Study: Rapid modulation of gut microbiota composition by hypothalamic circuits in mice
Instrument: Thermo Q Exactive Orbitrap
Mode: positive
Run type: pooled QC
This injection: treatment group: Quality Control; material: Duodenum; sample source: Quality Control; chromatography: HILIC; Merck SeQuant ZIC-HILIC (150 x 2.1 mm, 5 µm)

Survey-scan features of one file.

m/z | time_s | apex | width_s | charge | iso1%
139.9879 | 431 | 2.4e4 | 23 | - | -
99.0804 | 434 | 6.4e5 | 13 | - | -
233.1283 | 434 | 4.6e5 | 13 | - | -
146.0924 | 434 | 4.5e5 | 10 | - | -
116.1107 | 434 | 4.4e5 | 13 | - | -
376.2251 | 434 | 4.0e5 | 13 | - | -
346.2220 | 434 | 3.7e5 | 13 | - | -
144.1019 | 434 | 2.5e5 | 16 | - | -
800.5793 | 434 | 2.2e5 | 16 | 1 | 61
202.1437 | 434 | 1.7e5 | 19 | - | -
130.0499 | 434 | 1.5e5 | 104 | - | -
180.1262 | 434 | 1.2e5 | 16 | - | -
116.0739 | 434 | 1.0e5 | 13 | - | -
86.0962 | 434 | 1.0e5 | 29 | - | -
76.0758 | 434 | 7.9e4 | 58 | - | -
202.0897 | 434 | 7.9e4 | 42 | - | -
798.5628 | 434 | 7.8e4 | 10 | - | -
85.0277 | 434 | 7.4e4 | 23 | - | -
71.0492 | 434 | 5.9e4 | 36 | - | -
206.0968 | 434 | 5.1e4 | 32 | - | -
369.3511 | 434 | 4.9e4 | 94 | - | -
120.1018 | 434 | 4.6e4 | 58 | - | -
251.1851 | 434 | 3.2e4 | 39 | - | -
172.1524 | 434 | 3.0e4 | 68 | - | -
112.1120 | 434 | 3.0e4 | 29 | - | -
114.0549 | 434 | 2.8e4 | 32 | - | -
350.1011 | 438 | 6.5e5 | 13 | - | -
514.1601 | 438 | 5.8e5 | 13 | - | -
836.5426 | 438 | 4.9e5 | 13 | 1 | 48
186.1488 | 438 | 4.1e5 | 13 | - | -
70.0652 | 438 | 3.2e5 | 36 | - | -
224.0949 | 438 | 1.5e5 | 13 | - | -
772.5479 | 438 | 1.1e5 | 10 | - | -
210.1487 | 438 | 5.8e4 | 13 | - | -
166.0532 | 438 | 4.1e4 | 13 | - | -
138.0661 | 438 | 3.9e4 | 68 | - | -
85.0397 | 438 | 2.3e4 | 36 | - | -
130.1226 | 441 | 7.6e5 | 16 | - | -
812.5431 | 441 | 6.0e5 | 16 | 1 | 47
441.3066 | 441 | 4.9e5 | 13 | 1 | 19
